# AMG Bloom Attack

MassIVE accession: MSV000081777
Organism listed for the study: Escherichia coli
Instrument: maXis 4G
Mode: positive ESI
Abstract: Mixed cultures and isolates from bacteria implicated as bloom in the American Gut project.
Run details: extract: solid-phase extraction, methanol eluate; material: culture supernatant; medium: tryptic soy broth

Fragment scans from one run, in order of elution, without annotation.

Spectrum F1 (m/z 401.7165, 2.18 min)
> 70 %: 244.1230
30–70 %: 84.0783 147.0725
10–30 %: 129.0989 130.0464 136.0718 227.0971 245.1267 299.2006 396.2504
≤ 10 %: 84.0416 101.1053 115.0825 155.1134 172.1397 181.1284 182.1248 183.1090 183.1432 200.1345 233.1230 247.1385 261.1168 271.2064 281.1905 282.1764 300.2037 338.8387

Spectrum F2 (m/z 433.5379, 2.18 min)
> 70 %: 388.1595
30–70 %: 217.1131 388.6613
10–30 %: 84.0416 86.0940 101.0676 110.0683 193.1046 221.0986 285.0947 296.1541 314.1635 319.8228 374.1628 389.1613 413.1500
≤ 10 %: 176.0779 183.1432 199.1025 204.0737 207.1189 235.1133 310.1347 320.1560 324.1326 349.1527 356.1595 363.1701

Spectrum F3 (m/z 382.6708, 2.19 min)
> 70 %: 244.1556
30–70 %: 167.0743 196.0525 341.6685
10–30 %: 84.0404 84.0772 102.0502 110.0665 147.1064 178.0420 185.0843 195.0690 217.1239 245.1585 259.0639 277.0747 342.1676 363.1623
≤ 10 %: 120.0761 129.0968 130.0804 155.0862 213.0776 226.1460 245.1178 266.1145 315.1373 350.6722

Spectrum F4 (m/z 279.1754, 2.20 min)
> 70 %: 116.0656
30–70 %: 84.0771 129.0968
10–30 %: 86.0923 230.1404
≤ 10 %: 84.0406 117.0696 120.0747 130.1005 183.1411 185.1578 208.1500 210.1527 212.1308 231.1446 256.1551

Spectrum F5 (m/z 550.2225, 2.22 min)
> 70 %: 532.2129
30–70 %: 110.0631 550.2228
10–30 %: 137.0605 165.0535 173.1158 193.0477 227.0974 234.0916 533.2155
≤ 10 %: 86.0901 130.0396 138.0608 147.0657 201.1087 314.1838 347.1674 415.1776 443.1715 461.1816 534.2165

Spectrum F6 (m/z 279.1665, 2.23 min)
> 70 %: 116.0613 129.0925
30–70 %: 84.0741 86.0891
10–30 %: 84.0376 230.1331 256.1474
≤ 10 %: 110.0597 117.0633 120.0731 165.0940 181.1227 183.1344 185.1142 185.1537 208.1447 228.1547 229.1277 232.1008 238.1405 269.1382 270.1625

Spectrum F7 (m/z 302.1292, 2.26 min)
> 70 %: 130.0363 197.1079 244.1040
30–70 %: 84.0351 136.0613 169.1158 227.0793 233.1045 261.0964
10–30 %: 86.0876 110.0591 147.0610 215.1060
≤ 10 %: 84.0715 101.0594 102.0425 115.0730 116.0577 119.0372 120.0672 126.0422 129.0882 137.0618 198.1107 234.1072 245.1037 262.0985 287.1070

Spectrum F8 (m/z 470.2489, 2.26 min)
> 70 %: 470.2487
30–70 %: 183.1304 211.1223 357.1765
10–30 %: 86.0869 127.0729 130.0354 147.0609 169.1157 197.1071 260.1332 302.1401 324.1943 339.2036 367.1956
≤ 10 %: 84.0352 110.0592 155.0649 184.1339 212.1253 254.1239 268.1368 303.1428 340.2060 358.1789 359.1554 368.2010 468.2329

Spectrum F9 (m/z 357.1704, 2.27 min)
> 70 %: 86.0857 129.0862 148.0424 226.0914
30–70 %: 84.0340 339.1606
10–30 %: 84.0703 102.0423 115.0729 130.0336 198.1003 213.1219 227.0940 227.1161 228.1425 261.1142 322.1373 325.1843 342.2079
≤ 10 %: 101.0581 101.0944 149.0457 181.1120 183.1272 197.1047 210.1339 261.1446 294.1465

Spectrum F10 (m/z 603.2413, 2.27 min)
> 70 %: 603.2416
30–70 %: 244.1000
10–30 %: 147.0587 407.1453
≤ 10 %: 130.0341 136.0590 169.1129 197.1047 227.0763 233.1007 245.1035 261.0920 314.1357 360.1494 408.1466 504.1852

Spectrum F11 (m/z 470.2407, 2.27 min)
> 70 %: 470.2410
30–70 %: 183.1276 211.1187 357.1703
10–30 %: 86.0857 130.0341 147.0584 155.0631 169.1132 260.1286 302.1356 324.1888 339.1997 359.1512 367.1897
≤ 10 %: 84.0351 110.0573 127.0718 184.1312 197.1049 212.1216 217.0944 244.1018 254.1203 261.1319 268.1332 358.1729 468.2231

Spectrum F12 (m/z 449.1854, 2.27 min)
> 70 %: 279.1003
10–30 %: 110.0579 280.1036
≤ 10 %: 84.0337 86.0855 106.0376 116.0566 120.0653 129.0863 136.0590 143.1006 155.0743 171.0914 244.0991 266.0945 278.1155 316.1483 419.6693 420.1706

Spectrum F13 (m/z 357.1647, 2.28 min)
> 70 %: 86.0844 129.0843 148.0401 226.0883
30–70 %: 84.0326 84.0692 130.0321 339.1563
10–30 %: 102.0410 115.0705 183.1239 198.0977 213.1186 227.1124 228.1405 261.1082 322.1311 342.2050
≤ 10 %: 101.0570 110.0556 136.0571 197.1018 210.1304 244.1307 261.1399 294.1416 309.1521 325.1798

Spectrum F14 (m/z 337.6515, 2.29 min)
> 70 %: 116.0545
30–70 %: 84.0686 129.0841 136.0564 299.1671
10–30 %: 86.0836 110.0556 120.0633 181.1096 244.0968 244.1344
≤ 10 %: 84.0341 85.0701 101.0953 117.0557 130.0879 143.0987 155.0961 173.1046 183.1228 197.1025 200.1124 233.0986 247.1111 261.0884 268.1287 281.1608 282.1426

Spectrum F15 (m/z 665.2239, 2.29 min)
> 70 %: 203.0751
30–70 %: 229.0871 300.1150 463.1557
10–30 %: 86.0845 136.0570 201.0963 366.1165 435.1653 662.7330 663.2341 665.2239
≤ 10 %: 183.0874 204.0779 207.0849 230.0901 301.1179 350.0861 436.1667 464.1580 560.1944

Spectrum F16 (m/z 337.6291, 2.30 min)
> 70 %: 143.0960 244.0923
10–30 %: 130.0297 136.0547 147.0537 171.0871 227.0685 233.0930 261.0838
≤ 10 %: 84.0312 115.0688 116.0531 144.0989 245.0951 268.1243

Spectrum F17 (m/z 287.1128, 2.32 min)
> 70 %: 116.0508
30–70 %: 142.0738 214.0937
10–30 %: 112.0676 120.0599 127.0647 169.0795 186.1038
≤ 10 %: 113.0528 117.0538 155.0553 157.0815 197.0707 215.0965 217.0965

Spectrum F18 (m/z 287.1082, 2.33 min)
> 70 %: 116.0488
30–70 %: 214.0899
10–30 %: 112.0655 120.0581 127.0637 142.0714 169.0773 186.1005
≤ 10 %: 86.0810 110.0498 113.0498 117.0513 155.0542 156.0664 157.0787 197.0648 215.0934 217.0968

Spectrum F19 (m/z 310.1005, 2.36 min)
> 70 %: 104.0301 244.1129
10–30 %: 84.0625 147.0810 217.0868 245.0798
≤ 10 %: 105.0325 120.0546 129.0739 130.0580 226.1065 286.1039

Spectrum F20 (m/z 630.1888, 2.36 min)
> 70 %: 630.1884
30–70 %: 244.0761
10–30 %: 129.0743 147.0446
≤ 10 %: 84.0621 120.0549 130.0210 139.0573 183.0833 217.0741 222.0770 227.0563 229.1061 240.0818 245.0769 255.0526 258.1040 272.0773 304.0989 309.1272 341.1077 369.1133 387.1202 391.1134 428.1199 627.2353 628.1891 628.2374

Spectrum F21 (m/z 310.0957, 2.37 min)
> 70 %: 104.0283 244.1089
10–30 %: 84.0610 120.0530 147.0782 217.0830 245.0898
≤ 10 %: 105.0313 106.0234 116.0431 129.0719 130.0564 199.0693 226.1023 286.0994

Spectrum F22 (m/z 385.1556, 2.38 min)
> 70 %: 215.0896
30–70 %: 272.0977
10–30 %: 127.0568 155.0454 385.1555
≤ 10 %: 86.0760 169.0950 171.0739 216.0918 268.1024 273.1003

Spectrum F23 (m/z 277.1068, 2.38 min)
> 70 %: 86.0757 130.0185 211.0941
30–70 %: 84.0246 169.0951 183.1061 244.0734
10–30 %: 84.0611 115.0600 129.0733 136.0422 137.0412 147.0424 197.0834 227.0498
≤ 10 %: 87.0802 98.0370 101.0476 107.0258 120.0526 126.0247 171.0718 190.0939 197.1189 198.0811 212.0960 215.0872 245.0785

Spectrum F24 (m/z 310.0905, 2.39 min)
> 70 %: 104.0266 244.1053
10–30 %: 84.0596 120.0509 129.0696 130.0538 147.0762 217.0793 245.0891
≤ 10 %: 105.0289 116.0423 199.0667 201.0598 226.1006 286.0957 300.0949 310.0903

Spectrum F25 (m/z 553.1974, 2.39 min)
> 70 %: 244.0690 553.1976
30–70 %: 245.0535
10–30 %: 136.0416 147.0400 183.1040 211.0924
≤ 10 %: 86.0756 120.0511 130.0177 169.0911 227.0479 246.0544 283.0742 310.1360 343.1118 440.1423

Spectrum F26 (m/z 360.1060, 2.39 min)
> 70 %: 229.0979
30–70 %: 360.1060
10–30 %: 104.0267 201.0565 217.0801 229.0441
≤ 10 %: 84.0232 86.0752 116.0422 120.0503 181.0514 230.1009 245.0675 263.0735

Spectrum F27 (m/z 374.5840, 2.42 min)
> 70 %: 244.0973
30–70 %: 167.0348 185.0401 233.0308
10–30 %: 147.0715 215.0249 217.0730 245.0822
≤ 10 %: 84.0209 84.0573 102.0261 104.0231 120.0467 122.0255 129.0656 130.0497 168.0373 186.0428 226.0924 234.0324 243.0112 261.0182 340.0380

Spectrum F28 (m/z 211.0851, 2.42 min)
> 70 %: 211.0852
10–30 %: 86.0720 154.0300
≤ 10 %: 98.0329 114.0586 127.0516 138.0891 153.0215 155.0378 155.1118 166.0802 167.1048 183.0974 184.1022 194.0641 195.0365

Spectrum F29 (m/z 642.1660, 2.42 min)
> 70 %: 472.1084
10–30 %: 115.0541 198.0685 226.0558 355.0624 473.1115 525.1194 642.1665
≤ 10 %: 86.0722 118.0527 143.0774 212.0453 227.0591 229.0542 230.0504 258.0367 357.0768 396.1140 455.0870 640.1896

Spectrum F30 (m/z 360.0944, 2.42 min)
> 70 %: 229.0905
10–30 %: 86.0724 104.0235 116.0385 120.0473 200.0843 201.0483 217.0731 229.0371 245.0618 360.0934
≤ 10 %: 84.0568 110.0408 121.0486 132.0644 155.0781 156.0357 183.0617 183.0978 228.0689 230.0931 244.1000 263.0647
